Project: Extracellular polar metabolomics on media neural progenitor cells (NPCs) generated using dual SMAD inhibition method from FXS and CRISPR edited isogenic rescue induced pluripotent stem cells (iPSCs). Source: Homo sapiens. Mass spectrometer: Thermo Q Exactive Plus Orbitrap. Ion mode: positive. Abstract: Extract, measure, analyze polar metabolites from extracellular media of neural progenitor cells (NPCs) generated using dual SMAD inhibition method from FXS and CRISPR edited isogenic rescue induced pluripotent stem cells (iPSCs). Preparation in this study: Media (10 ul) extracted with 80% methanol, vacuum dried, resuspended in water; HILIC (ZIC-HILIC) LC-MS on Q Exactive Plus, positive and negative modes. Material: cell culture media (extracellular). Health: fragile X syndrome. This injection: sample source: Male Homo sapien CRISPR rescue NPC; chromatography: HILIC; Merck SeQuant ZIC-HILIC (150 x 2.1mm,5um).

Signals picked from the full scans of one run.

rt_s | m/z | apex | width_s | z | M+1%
620 | 295.093 | 1.6e5 | 13 | - | -
620 | 204.123 | 9.9e4 | 27 | - | -
620 | 427.095 | 8.2e4 | 32 | - | -
620 | 464.128 | 3.7e4 | 11 | - | -
622 | 175.144 | 1.8e5 | 39 | - | -
622 | 206.025 | 1.2e5 | 13 | - | -
622 | 91.054 | 1.0e5 | 14 | - | -
622 | 664.783 | 9.4e4 | 10 | - | -
622 | 145.047 | 5.8e4 | 14 | - | -
622 | 156.102 | 5.4e4 | 20 | - | -
622 | 133.079 | 4.6e4 | 22 | - | -
622 | 123.078 | 3.7e4 | 11 | - | -
623 | 150.077 | 1.6e5 | 35 | - | -
623 | 263.096 | 1.2e5 | 27 | - | -
623 | 191.081 | 9.1e4 | 89 | - | -
623 | 209.092 | 7.2e4 | 144 | - | -
623 | 130.106 | 6.4e4 | 46 | - | -
623 | 150.102 | 5.8e4 | 13 | - | -
623 | 204.179 | 5.7e4 | 43 | - | -
623 | 128.143 | 5.3e4 | 48 | - | -
623 | 147.149 | 4.8e4 | 35 | - | -
623 | 208.133 | 4.7e4 | 61 | - | -
623 | 215.157 | 4.4e4 | 16 | - | -
625 | 147.092 | 7.7e4 | 121 | - | -
625 | 313.175 | 4.9e4 | 39 | - | -
625 | 103.087 | 4.9e4 | 13 | - | -
625 | 192.032 | 4.6e4 | 14 | - | -
626 | 134.118 | 1.7e5 | 26 | - | -
626 | 198.079 | 1.0e5 | 58 | - | -
626 | 175.086 | 6.2e4 | 147 | - | -
626 | 100.025 | 4.8e4 | 33 | - | -
626 | 122.096 | 4.5e4 | 20 | - | -
626 | 132.089 | 3.9e4 | 7 | - | -
628 | 282.202 | 8.9e4 | 36 | - | -
628 | 105.106 | 8.6e4 | 24 | - | -
628 | 149.082 | 7.6e4 | 23 | - | -
628 | 252.191 | 6.9e4 | 33 | - | -
628 | 150.112 | 6.9e4 | 159 | - | -
628 | 137.107 | 6.5e4 | 76 | - | -
628 | 188.139 | 5.4e4 | 24 | - | -
628 | 116.126 | 4.9e4 | 61 | - | -
628 | 182.023 | 4.7e4 | 20 | - | -
628 | 150.091 | 4.5e4 | 14 | - | -
628 | 215.102 | 4.0e4 | 12 | - | -
628 | 163.075 | 3.8e4 | 39 | - | -
629 | 91.055 | 1.2e5 | 17 | - | -
629 | 180.113 | 7.2e4 | 81 | - | -
629 | 83.050 | 6.1e4 | 13 | - | -
629 | 203.102 | 4.7e4 | 12 | - | -
629 | 165.070 | 4.5e4 | 17 | - | -
629 | 168.102 | 3.7e4 | 10 | - | -
630 | 298.197 | 8.0e4 | 22 | - | -
630 | 101.060 | 4.4e4 | 23 | - | -
632 | 239.160 | 5.0e4 | 19 | - | -
632 | 300.976 | 4.3e4 | 7 | - | -
633 | 118.082 | 9.6e4 | 29 | - | -
633 | 105.114 | 4.3e4 | 12 | - | -
635 | 230.149 | 1.3e5 | 107 | - | -
636 | 188.176 | 1.8e5 | 37 | - | -
636 | 335.944 | 6.0e4 | 22 | - | -
636 | 238.176 | 5.5e4 | 24 | - | -
636 | 163.144 | 4.2e4 | 42 | - | -
636 | 172.112 | 3.8e4 | 23 | - | -
638 | 87.045 | 4.0e4 | 13 | - | -
639 | 105.106 | 9.4e4 | 16 | - | -
639 | 312.212 | 7.3e4 | 29 | - | -
639 | 89.060 | 5.3e4 | 26 | - | -
639 | 268.119 | 4.7e4 | 14 | - | -
639 | 82.066 | 4.1e4 | 25 | - | -
641 | 88.079 | 1.1e5 | 12 | - | -
641 | 142.050 | 6.3e4 | 120 | - | -
641 | 217.007 | 6.3e4 | 7 | - | -
641 | 103.123 | 5.7e4 | 45 | - | -
641 | 117.139 | 5.0e4 | 13 | - | -
641 | 240.142 | 4.5e4 | 25 | - | -
641 | 309.165 | 4.4e4 | 45 | - | -
641 | 160.116 | 3.2e4 | 13 | - | -
642 | 73.077 | 1.0e5 | 58 | - | -
642 | 142.134 | 6.2e4 | 42 | - | -
642 | 215.139 | 4.7e4 | 22 | - | -
642 | 200.139 | 3.2e4 | 17 | - | -
643 | 141.121 | 1.0e5 | 94 | - | -
643 | 118.090 | 1.0e5 | 82 | - | -
643 | 206.025 | 8.6e4 | 63 | - | -
643 | 174.102 | 7.0e4 | 133 | - | -
643 | 118.092 | 4.7e4 | 52 | - | -
643 | 71.069 | 4.3e4 | 29 | - | -
643 | 149.082 | 4.3e4 | 26 | - | -
643 | 154.050 | 3.8e4 | 13 | - | -
645 | 118.082 | 1.0e5 | 22 | - | -
645 | 135.092 | 8.3e4 | 108 | - | -
645 | 316.189 | 5.4e4 | 14 | - | -
645 | 100.051 | 4.3e4 | 19 | - | -
645 | 128.107 | 4.1e4 | 13 | - | -
646 | 278.247 | 5.0e4 | 23 | - | -
648 | 206.067 | 5.0e4 | 16 | - | -
648 | 365.207 | 3.8e4 | 7 | - | -
648 | 147.068 | 3.7e4 | 10 | - | -
649 | 309.129 | 1.6e5 | 16 | - | -
649 | 103.087 | 6.1e4 | 45 | - | -
649 | 221.008 | 5.7e4 | 19 | - | -
649 | 152.082 | 5.6e4 | 85 | - | -
649 | 322.946 | 4.2e4 | 10 | - | -
649 | 178.097 | 3.9e4 | 14 | - | -
649 | 241.031 | 3.8e4 | 17 | - | -
649 | 163.123 | 2.9e4 | 17 | - | -
651 | 212.139 | 2.3e5 | 84 | - | -
651 | 222.116 | 1.5e5 | 17 | - | -
651 | 91.054 | 1.1e5 | 9 | - | -
651 | 260.001 | 9.7e4 | 20 | - | -
651 | 210.123 | 6.1e4 | 98 | - | -
651 | 220.915 | 5.9e4 | 14 | - | -
651 | 192.032 | 5.1e4 | 12 | - | -
651 | 112.039 | 4.9e4 | 101 | - | -
651 | 237.196 | 4.0e4 | 16 | - | -
652 | 213.123 | 3.2e5 | 85 | 1 | 11
652 | 250.093 | 2.6e5 | 49 | - | -
652 | 244.023 | 1.6e5 | 19 | - | -
652 | 118.082 | 1.2e5 | 53 | - | -
652 | 214.099 | 1.1e5 | 22 | - | -
652 | 211.107 | 1.0e5 | 94 | - | -
652 | 212.084 | 8.5e4 | 16 | - | -
652 | 262.887 | 7.6e4 | 16 | - | -
652 | 292.942 | 6.8e4 | 12 | - | -
652 | 215.094 | 5.3e4 | 12 | - | -
652 | 297.897 | 5.0e4 | 12 | - | -
652 | 248.113 | 4.8e4 | 20 | - | -
652 | 148.080 | 4.7e4 | 12 | - | -
652 | 208.108 | 4.1e4 | 51 | - | -
652 | 184.097 | 4.0e4 | 14 | - | -
652 | 150.091 | 3.4e4 | 9 | - | -
654 | 194.085 | 2.7e5 | 19 | - | -
654 | 284.196 | 2.2e5 | 19 | 1 | 24
654 | 142.938 | 1.6e5 | 22 | - | -
654 | 212.105 | 8.1e4 | 13 | - | -
654 | 122.060 | 4.8e4 | 20 | - | -
654 | 168.138 | 4.7e4 | 19 | - | -
654 | 146.027 | 4.3e4 | 10 | - | -
654 | 177.095 | 4.2e4 | 19 | - | -
654 | 101.116 | 4.2e4 | 39 | - | -
654 | 164.082 | 4.0e4 | 17 | - | -
654 | 178.035 | 3.2e4 | 7 | - | -
655 | 150.077 | 1.3e5 | 26 | - | -
655 | 118.091 | 1.2e5 | 177 | - | -
655 | 190.071 | 8.4e4 | 22 | - | -
655 | 194.093 | 7.4e4 | 124 | - | -
655 | 276.964 | 7.2e4 | 12 | - | -
655 | 210.112 | 6.6e4 | 56 | - | -
655 | 215.102 | 5.7e4 | 51 | - | -
655 | 213.094 | 5.7e4 | 40 | - | -
655 | 131.053 | 4.8e4 | 9 | - | -
655 | 161.071 | 4.5e4 | 46 | - | -
655 | 204.994 | 4.5e4 | 9 | - | -
655 | 166.014 | 4.3e4 | 12 | - | -
655 | 198.112 | 4.3e4 | 22 | - | -
655 | 115.050 | 4.1e4 | 7 | - | -
655 | 108.081 | 4.0e4 | 13 | - | -
655 | 173.201 | 3.4e4 | 16 | - | -
656 | 239.106 | 4.0e5 | 99 | - | -
656 | 218.974 | 1.2e5 | 20 | - | -
656 | 118.083 | 8.6e4 | 35 | - | -
656 | 72.045 | 6.1e4 | 163 | - | -
656 | 105.074 | 5.9e4 | 124 | - | -
656 | 281.919 | 4.9e4 | 12 | - | -
656 | 168.102 | 3.9e4 | 16 | - | -
658 | 131.085 | 3.2e5 | 251 | - | -
658 | 202.997 | 2.4e5 | 20 | - | -
658 | 272.185 | 3.7e4 | 13 | - | -
659 | 195.106 | 2.4e5 | 20 | - | -
659 | 224.979 | 1.1e5 | 25 | - | -
659 | 240.956 | 5.6e4 | 19 | - | -
659 | 122.086 | 4.8e4 | 56 | - | -
659 | 124.112 | 3.1e4 | 23 | - | -
661 | 164.920 | 9.3e4 | 16 | - | -
661 | 344.227 | 4.3e4 | 14 | - | -
661 | 279.101 | 3.8e4 | 16 | - | -
662 | 316.190 | 4.9e4 | 6 | - | -
664 | 162.112 | 3.7e5 | 88 | - | -
664 | 183.113 | 1.9e5 | 130 | - | -
664 | 164.128 | 1.6e5 | 27 | - | -
664 | 91.054 | 9.9e4 | 12 | - | -
664 | 142.134 | 6.4e4 | 107 | - | -
665 | 100.051 | 6.7e4 | 87 | - | -
665 | 159.092 | 5.4e4 | 42 | - | -
665 | 75.058 | 4.5e4 | 49 | - | -
665 | 122.096 | 3.9e4 | 9 | - | -
665 | 133.101 | 3.5e4 | 14 | - | -
667 | 251.096 | 1.3e5 | 26 | - | -
668 | 222.123 | 6.4e4 | 56 | - | -
668 | 147.168 | 4.1e4 | 13 | - | -
668 | 326.228 | 3.8e4 | 16 | - | -
669 | 185.128 | 6.8e4 | 147 | - | -
671 | 90.080 | 4.3e4 | 17 | - | -
671 | 201.160 | 3.4e4 | 7 | - | -
672 | 91.054 | 1.1e5 | 6 | - | -
672 | 176.139 | 6.3e4 | 48 | - | -
672 | 105.067 | 3.6e4 | 17 | - | -
674 | 197.008 | 7.1e4 | 78 | - | -
674 | 95.086 | 4.3e4 | 13 | - | -
674 | 192.098 | 3.5e4 | 10 | - | -
675 | 107.107 | 4.7e4 | 17 | - | -
675 | 147.055 | 4.5e4 | 12 | - | -
675 | 374.903 | 4.1e4 | 17 | - | -
675 | 87.044 | 4.1e4 | 78 | - | -
677 | 189.160 | 2.6e5 | 22 | - | -
677 | 91.055 | 1.2e5 | 22 | - | -
677 | 190.097 | 6.4e4 | 149 | - | -
677 | 83.086 | 5.6e4 | 25 | - | -
677 | 206.129 | 3.8e4 | 17 | - | -
678 | 151.035 | 4.7e4 | 79 | - | -
678 | 278.903 | 4.4e4 | 12 | - | -
678 | 133.079 | 4.2e4 | 68 | - | -
678 | 134.071 | 3.5e4 | 13 | - | -
680 | 268.089 | 4.5e4 | 126 | - | -
680 | 122.077 | 4.3e4 | 77 | - | -
680 | 278.247 | 4.1e4 | 9 | - | -
681 | 179.081 | 5.5e4 | 133 | - | -
681 | 168.149 | 4.9e4 | 10 | - | -
681 | 200.092 | 4.5e4 | 9 | - | -
681 | 209.128 | 3.5e4 | 6 | - | -
682 | 148.108 | 5.8e4 | 58 | - | -
682 | 150.102 | 5.7e4 | 84 | - | -
682 | 164.070 | 4.7e4 | 27 | - | -
682 | 116.090 | 4.1e4 | 35 | - | -
682 | 215.157 | 4.1e4 | 17 | - | -
682 | 313.175 | 4.1e4 | 22 | - | -
684 | 204.179 | 5.6e4 | 48 | - | -
684 | 304.186 | 5.5e4 | 72 | - | -
684 | 100.025 | 5.3e4 | 104 | - | -
684 | 269.210 | 5.0e4 | 14 | - | -
684 | 74.099 | 4.7e4 | 12 | - | -
684 | 195.088 | 3.2e4 | 17 | - | -
685 | 255.155 | 5.0e4 | 33 | - | -
685 | 117.139 | 4.4e4 | 38 | - | -
685 | 156.065 | 3.5e4 | 9 | - | -
687 | 140.070 | 8.5e4 | 55 | - | -
687 | 317.934 | 4.8e4 | 16 | - | -
687 | 275.091 | 4.5e4 | 72 | - | -
687 | 207.017 | 4.5e4 | 68 | - | -
687 | 205.097 | 3.7e4 | 7 | - | -
688 | 157.108 | 1.1e5 | 26 | - | -
688 | 150.091 | 5.3e4 | 48 | - | -
688 | 174.112 | 5.0e4 | 75 | - | -
688 | 123.060 | 4.1e4 | 7 | - | -
690 | 74.099 | 5.3e4 | 17 | - | -
690 | 417.376 | 5.0e4 | 66 | - | -
691 | 147.149 | 4.0e4 | 33 | - | -
691 | 139.988 | 3.9e4 | 17 | - | -
691 | 272.185 | 3.8e4 | 13 | - | -
691 | 83.086 | 3.6e4 | 33 | - | -
693 | 105.107 | 4.0e4 | 14 | - | -
693 | 453.902 | 3.8e4 | 20 | - | -
693 | 177.087 | 3.6e4 | 10 | - | -
693 | 178.072 | 3.6e4 | 13 | - | -
694 | 133.101 | 4.1e4 | 22 | - | -
694 | 212.105 | 3.9e4 | 10 | - | -
694 | 237.196 | 3.3e4 | 12 | - | -
694 | 117.066 | 3.3e4 | 13 | - | -
695 | 118.082 | 9.4e4 | 48 | - | -
695 | 204.123 | 5.6e4 | 10 | - | -
695 | 75.094 | 3.6e4 | 7 | - | -
697 | 365.207 | 4.1e4 | 10 | - | -
697 | 107.107 | 4.0e4 | 7 | - | -
698 | 118.082 | 1.1e5 | 43 | - | -
698 | 71.061 | 5.6e4 | 143 | - | -
698 | 96.958 | 5.5e4 | 69 | - | -
698 | 184.097 | 4.0e4 | 13 | - | -
698 | 147.068 | 3.6e4 | 17 | - | -
698 | 200.139 | 3.4e4 | 7 | - | -
700 | 100.040 | 5.0e4 | 27 | - | -
700 | 475.956 | 4.8e4 | 23 | - | -
701 | 122.006 | 1.1e5 | 82 | - | -
701 | 300.976 | 3.9e4 | 12 | - | -
703 | 191.139 | 1.2e5 | 38 | - | -
703 | 189.134 | 1.1e5 | 17 | - | -
703 | 278.995 | 6.0e4 | 74 | - | -
703 | 128.143 | 5.7e4 | 17 | - | -
703 | 378.900 | 5.5e4 | 75 | - | -
703 | 210.112 | 5.0e4 | 43 | - | -
703 | 200.092 | 4.8e4 | 45 | - | -
703 | 278.903 | 4.4e4 | 48 | - | -
703 | 192.098 | 4.2e4 | 29 | - | -
703 | 223.107 | 3.7e4 | 19 | - | -
703 | 206.067 | 3.6e4 | 13 | - | -
703 | 167.093 | 3.3e4 | 13 | - | -
703 | 213.094 | 3.3e4 | 7 | - | -
704 | 316.189 | 5.5e4 | 38 | - | -
704 | 126.128 | 3.6e4 | 27 | - | -
706 | 74.061 | 4.3e5 | 118 | - | -
706 | 278.247 | 5.5e4 | 13 | - | -
706 | 272.185 | 4.4e4 | 19 | - | -
706 | 118.092 | 4.1e4 | 26 | - | -
706 | 97.029 | 3.8e4 | 43 | - | -
707 | 317.934 | 4.4e4 | 33 | - | -
707 | 177.095 | 3.7e4 | 14 | - | -
708 | 150.077 | 1.4e5 | 58 | - | -
708 | 140.070 | 8.4e4 | 13 | - | -
708 | 334.960 | 5.7e4 | 85 | - | -
708 | 487.890 | 5.5e4 | 30 | - | -
708 | 178.086 | 4.2e4 | 78 | - | -
710 | 237.163 | 4.9e4 | 101 | - | -
710 | 207.017 | 4.7e4 | 16 | - | -
710 | 103.087 | 4.6e4 | 29 | - | -
710 | 268.118 | 4.3e4 | 7 | - | -
711 | 105.106 | 8.9e4 | 90 | - | -
711 | 117.066 | 5.1e4 | 12 | - | -
711 | 161.071 | 4.8e4 | 33 | - | -
711 | 101.116 | 4.4e4 | 29 | - | -
711 | 175.108 | 4.2e4 | 14 | - | -
713 | 181.031 | 8.1e4 | 84 | - | -
713 | 259.950 | 5.5e4 | 69 | - | -
713 | 140.021 | 4.1e4 | 22 | - | -
713 | 184.144 | 3.4e4 | 20 | - | -
714 | 172.112 | 5.4e4 | 61 | - | -
714 | 225.144 | 4.9e4 | 19 | - | -
714 | 87.056 | 4.8e4 | 48 | - | -
714 | 208.165 | 4.5e4 | 22 | - | -
714 | 139.988 | 3.9e4 | 32 | - | -
714 | 240.180 | 3.5e4 | 27 | - | -
716 | 156.042 | 2.7e5 | 98 | - | -
716 | 185.165 | 4.8e4 | 12 | - | -
716 | 269.211 | 4.5e4 | 27 | - | -
716 | 168.138 | 4.2e4 | 68 | - | -
717 | 123.060 | 4.5e4 | 9 | - | -
719 | 137.107 | 4.9e4 | 58 | - | -
719 | 147.149 | 4.8e4 | 25 | - | -
719 | 400.243 | 3.4e4 | 7 | - | -
720 | 122.096 | 4.4e4 | 27 | - | -
720 | 127.106 | 3.7e4 | 23 | - | -
721 | 91.054 | 9.8e4 | 10 | - | -
721 | 155.982 | 7.0e4 | 82 | - | -
721 | 417.376 | 5.2e4 | 46 | - | -
721 | 95.086 | 4.0e4 | 12 | - | -
723 | 140.070 | 9.8e4 | 20 | - | -
723 | 161.096 | 7.5e4 | 186 | - | -
723 | 215.677 | 4.7e4 | 17 | - | -
723 | 164.128 | 3.9e4 | 14 | - | -
723 | 71.069 | 3.7e4 | 35 | - | -
724 | 335.944 | 7.3e4 | 81 | - | -
724 | 198.112 | 3.6e4 | 14 | - | -
724 | 300.976 | 3.2e4 | 12 | - | -
726 | 126.103 | 4.2e5 | 9 | - | -
726 | 137.984 | 6.3e4 | 92 | - | -
726 | 383.217 | 5.5e4 | 116 | - | -
726 | 338.908 | 3.6e4 | 16 | - | -
726 | 105.066 | 3.6e4 | 13 | - | -
726 | 167.093 | 3.5e4 | 17 | - | -
727 | 210.124 | 4.7e4 | 16 | - | -
727 | 120.972 | 3.9e4 | 16 | - | -
727 | 174.001 | 3.6e4 | 30 | - | -
729 | 128.954 | 1.7e5 | 81 | - | -
729 | 88.074 | 1.3e5 | 77 | - | -
729 | 375.937 | 1.2e5 | 75 | - | -
729 | 74.095 | 6.9e4 | 29 | - | -
729 | 268.119 | 4.8e4 | 23 | - | -
729 | 346.981 | 4.5e4 | 54 | - | -
729 | 453.902 | 4.1e4 | 13 | - | -
729 | 83.086 | 3.8e4 | 14 | - | -
729 | 103.087 | 3.6e4 | 16 | - | -
729 | 149.060 | 3.6e4 | 22 | - | -
729 | 352.971 | 3.4e4 | 7 | - | -
730 | 313.175 | 5.2e4 | 19 | - | -
730 | 233.967 | 5.0e4 | 48 | - | -
730 | 148.087 | 4.7e4 | 64 | - | -
730 | 110.073 | 3.8e4 | 9 | - | -
730 | 177.095 | 3.5e4 | 7 | - | -
732 | 126.103 | 4.5e5 | 9 | - | -
732 | 452.880 | 1.3e5 | 75 | - | -
733 | 159.091 | 4.7e4 | 39 | - | -
733 | 190.155 | 3.8e4 | 13 | - | -
733 | 150.102 | 3.4e4 | 25 | - | -
734 | 351.937 | 9.9e4 | 74 | - | -
734 | 215.102 | 6.2e4 | 42 | - | -
734 | 75.094 | 3.2e4 | 13 | - | -
736 | 100.040 | 3.8e4 | 10 | - | -
736 | 203.102 | 3.5e4 | 9 | - | -
737 | 365.206 | 5.4e4 | 26 | - | -
737 | 89.060 | 5.3e4 | 56 | - | -
737 | 168.102 | 4.1e4 | 20 | - | -
737 | 324.216 | 3.8e4 | 12 | - | -
737 | 186.112 | 3.4e4 | 14 | - | -
739 | 126.103 | 4.5e5 | 13 | - | -
739 | 248.196 | 6.5e4 | 97 | - | -
739 | 164.070 | 5.0e4 | 38 | - | -
739 | 116.118 | 4.8e4 | 38 | - | -
739 | 117.139 | 4.3e4 | 12 | - | -
739 | 278.247 | 4.0e4 | 10 | - | -
742 | 140.070 | 8.3e4 | 22 | - | -
742 | 95.086 | 3.8e4 | 9 | - | -
743 | 172.133 | 4.9e4 | 98 | - | -
745 | 282.202 | 1.9e5 | 69 | - | -
745 | 147.105 | 9.0e4 | 17 | - | -
745 | 328.207 | 5.8e4 | 20 | - | -
745 | 105.110 | 5.7e4 | 22 | - | -
745 | 179.139 | 5.0e4 | 10 | - | -
745 | 133.079 | 4.4e4 | 30 | - | -
746 | 264.191 | 1.9e5 | 101 | - | -
746 | 129.139 | 1.5e5 | 169 | - | -
746 | 91.055 | 1.1e5 | 30 | - | -
746 | 251.135 | 1.0e5 | 29 | - | -
